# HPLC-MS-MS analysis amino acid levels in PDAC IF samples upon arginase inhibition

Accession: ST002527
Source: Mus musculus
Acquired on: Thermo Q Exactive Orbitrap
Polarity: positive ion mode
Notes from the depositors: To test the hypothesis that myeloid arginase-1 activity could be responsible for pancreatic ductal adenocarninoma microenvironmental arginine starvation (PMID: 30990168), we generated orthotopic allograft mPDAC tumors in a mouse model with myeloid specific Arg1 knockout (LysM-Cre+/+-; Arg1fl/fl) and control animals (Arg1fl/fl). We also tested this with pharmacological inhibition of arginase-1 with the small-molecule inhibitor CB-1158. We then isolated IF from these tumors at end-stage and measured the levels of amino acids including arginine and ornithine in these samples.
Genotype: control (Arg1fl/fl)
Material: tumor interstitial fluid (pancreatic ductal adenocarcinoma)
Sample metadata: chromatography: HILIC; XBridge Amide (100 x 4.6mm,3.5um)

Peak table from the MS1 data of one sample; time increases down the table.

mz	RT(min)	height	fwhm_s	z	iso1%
125.107	4.74	2.5e4	68	-	-
292.047	4.74	2.4e4	20	-	-
175.034	4.76	9.2e4	25	-	-
453.209	4.78	2.5e5	23	1	15
432.280	4.78	1.7e5	32	1	23
349.183	4.78	1.4e5	14	1	17
476.306	4.78	1.2e5	14	1	26
497.235	4.78	1.1e5	25	-	-
393.209	4.78	5.8e4	16	-	-
267.160	4.78	5.5e4	12	-	-
270.191	4.78	4.6e4	41	-	-
192.129	4.78	3.5e4	23	-	-
437.235	4.78	3.4e4	16	-	-
248.185	4.78	2.7e4	34	-	-
83.052	4.78	2.7e4	43	-	-
365.157	4.81	6.8e5	26	1	14
344.227	4.81	4.5e5	34	1	16
409.182	4.81	3.3e5	19	1	18
388.253	4.81	2.5e5	28	1	17
233.201	4.81	1.1e5	23	-	-
283.175	4.81	9.7e4	34	-	-
341.227	4.81	5.5e4	28	-	-
192.177	4.81	3.2e4	25	-	-
255.832	4.81	2.9e4	23	-	-
213.159	4.81	2.7e4	14	-	-
327.201	4.81	2.4e4	19	-	-
300.201	4.83	6.4e5	34	1	14
305.157	4.83	4.2e5	28	1	13
80.948	4.83	2.1e5	58	-	-
184.003	4.83	9.2e4	39	-	-
121.974	4.83	4.8e4	29	-	-
148.993	4.83	3.8e4	56	-	-
217.104	4.86	5.5e5	32	1	8
261.131	4.86	5.3e5	31	1	12
233.078	4.86	4.6e5	34	1	9
192.150	4.86	1.9e5	26	-	-
225.029	4.86	1.3e5	42	-	-
141.913	4.86	1.0e5	56	-	-
297.202	4.86	8.1e4	25	-	-
83.058	4.86	7.5e4	12	-	-
111.055	4.86	4.5e4	70	-	-
301.284	4.86	3.9e4	15	-	-
247.094	4.86	3.6e4	41	-	-
157.097	4.86	3.4e4	73	-	-
253.175	4.86	3.2e4	29	-	-
245.136	4.86	3.2e4	35	-	-
93.065	4.86	3.0e4	59	-	-
292.212	4.86	2.7e4	25	-	-
125.939	4.86	2.6e4	41	-	-
353.232	4.88	1.4e5	26	1	25
102.091	4.88	5.4e4	89	-	-
154.086	4.88	3.1e4	48	-	-
139.915	4.95	7.4e5	57	-	-
123.941	4.95	2.7e5	57	-	-
240.866	4.95	1.1e5	45	-	-
298.824	4.95	7.0e4	45	-	-
208.918	4.95	4.9e4	45	-	-
91.058	4.95	4.2e4	73	-	-
282.851	4.95	4.0e4	47	-	-
388.268	4.95	3.0e4	29	-	-
84.044	4.95	2.5e4	66	-	-
192.174	4.98	4.8e4	34	-	-
325.843	4.98	3.0e4	37	-	-
154.123	5.00	1.1e5	42	-	-
192.147	5.00	7.7e4	32	-	-
190.097	5.00	5.8e4	39	-	-
192.144	5.00	4.7e4	31	-	-
231.181	5.00	3.3e4	35	-	-
209.138	5.00	2.7e4	38	-	-
273.011	5.00	2.6e4	13	-	-
475.325	5.03	6.4e5	21	1	23
467.180	5.03	5.9e5	13	1	18
174.149	5.03	4.8e5	35	1	12
240.149	5.03	1.1e5	22	1	23
489.162	5.03	9.1e4	12	-	-
107.967	5.03	7.8e4	57	-	-
193.157	5.03	6.9e4	31	-	-
250.201	5.03	4.9e4	32	-	-
176.992	5.03	4.0e4	38	-	-
253.164	5.03	3.1e4	34	-	-
180.109	5.03	3.0e4	48	-	-
164.967	5.03	2.9e4	49	-	-
221.917	5.03	2.8e4	19	-	-
302.196	5.03	2.7e4	19	-	-
453.343	5.05	3.3e5	28	-	-
398.312	5.05	2.0e5	28	1	18
491.299	5.05	1.9e5	22	1	28
117.113	5.05	1.3e5	72	-	-
484.207	5.05	1.0e5	13	-	-
470.369	5.05	5.2e4	32	-	-
155.087	5.05	4.2e4	69	-	-
225.189	5.05	3.9e4	93	-	-
114.055	5.05	2.6e4	70	-	-
356.783	5.05	2.6e4	35	-	-
362.241	5.08	1.5e5	24	1	17
193.157	5.08	6.4e4	12	-	-
194.117	5.08	4.0e4	66	-	-
266.134	5.08	3.2e4	35	-	-
372.757	5.08	3.2e4	40	-	-
213.160	5.08	2.9e4	27	-	-
341.262	5.08	2.5e4	30	-	-
173.078	5.10	6.9e4	34	-	-
241.191	5.10	3.2e4	29	-	-
92.110	5.12	3.1e4	70	-	-
376.259	5.15	2.5e4	53	-	-
280.096	5.17	3.8e4	167	-	-
105.066	5.17	3.2e4	73	-	-
206.139	5.17	2.5e4	38	-	-
98.071	5.20	3.5e4	65	-	-
419.169	5.20	3.2e4	19	-	-
181.899	5.22	5.1e4	59	-	-
394.352	5.22	3.6e4	38	-	-
208.154	5.22	3.3e4	34	-	-
447.346	5.22	2.9e4	41	-	-
224.892	5.25	8.7e4	44	-	-
300.822	5.25	3.7e4	43	-	-
132.065	5.25	3.1e4	69	-	-
374.754	5.25	3.0e4	38	-	-
93.045	5.25	3.0e4	86	-	-
242.864	5.25	2.6e4	31	-	-
314.798	5.30	4.0e4	53	-	-
273.228	5.32	2.7e4	16	-	-
100.039	5.35	4.8e4	51	-	-
200.164	5.35	4.6e4	72	-	-
82.042	5.35	3.3e4	65	-	-
302.243	5.35	3.2e4	43	-	-
316.796	5.35	2.6e4	35	-	-
286.248	5.37	9.0e4	28	1	18
86.024	5.37	4.5e4	53	-	-
83.069	5.37	2.8e4	15	-	-
424.363	5.40	2.6e4	25	-	-
257.829	5.40	2.5e4	25	-	-
271.806	5.45	8.0e4	24	-	-
102.034	5.45	5.8e4	28	-	-
199.870	5.45	5.5e4	41	-	-
110.060	5.45	4.2e4	70	-	-
482.405	5.45	3.3e4	25	-	-
144.982	5.47	4.4e5	62	-	-
98.919	5.47	2.9e5	7	-	-
74.096	5.47	2.7e5	77	-	-
228.196	5.47	2.0e5	32	1	15
213.847	5.47	1.4e5	19	-	-
245.115	5.47	1.1e5	32	-	-
273.803	5.47	7.7e4	10	-	-
287.779	5.47	6.9e4	7	-	-
215.845	5.47	6.2e4	21	-	-
289.777	5.47	6.2e4	7	-	-
165.114	5.47	5.6e4	44	-	-
347.735	5.47	5.0e4	7	-	-
345.738	5.47	4.2e4	12	-	-
127.123	5.47	4.2e4	69	-	-
329.764	5.47	3.7e4	9	-	-
190.957	5.47	3.4e4	13	-	-
181.170	5.47	3.4e4	24	-	-
344.261	5.47	3.4e4	12	-	-
438.378	5.47	3.3e4	37	-	-
331.761	5.47	3.3e4	30	-	-
230.916	5.47	3.3e4	4	-	-
192.966	5.47	3.0e4	35	-	-
363.709	5.47	2.8e4	6	-	-
399.250	5.47	2.6e4	18	-	-
349.732	5.47	2.5e4	9	-	-
122.081	5.50	7.0e5	87	-	-
374.362	5.50	3.5e5	6	1	25
314.004	5.50	3.3e5	6	-	-
298.030	5.50	3.1e5	6	-	-
207.124	5.50	1.8e5	7	-	-
146.980	5.50	1.8e5	70	-	-
372.260	5.50	8.7e4	10	-	-
190.097	5.50	8.3e4	10	-	-
166.097	5.50	8.2e4	12	-	-
393.188	5.50	8.0e4	6	-	-
172.097	5.50	7.5e4	16	-	-
230.140	5.50	6.6e4	7	-	-
139.123	5.50	5.4e4	15	-	-
444.331	5.50	4.1e4	25	-	-
488.357	5.50	3.3e4	28	-	-
138.128	5.50	2.7e4	12	-	-
226.180	5.50	2.6e4	21	-	-
408.368	5.50	2.6e4	12	-	-
356.352	5.52	1.1e5	7	-	-
416.285	5.52	1.1e5	7	-	-
429.292	5.52	7.0e4	6	-	-
437.214	5.52	6.6e4	7	-	-
407.279	5.52	6.1e4	6	-	-
330.336	5.54	3.3e5	8	1	21
460.310	5.54	1.3e5	7	-	-
174.131	5.54	1.2e5	11	-	-
270.191	5.54	6.9e4	7	-	-
473.319	5.54	5.9e4	6	-	-
415.277	5.54	4.9e4	4	-	-
324.243	5.57	7.4e5	7	1	21
432.280	5.57	7.3e5	7	1	18
174.149	5.57	6.4e5	7	-	-
476.306	5.57	6.0e5	7	1	17
372.347	5.57	5.9e5	10	1	24
288.289	5.57	5.1e5	7	1	17
360.362	5.57	4.8e5	6	1	25
214.253	5.57	4.3e5	7	-	-
258.279	5.57	4.3e5	7	-	-
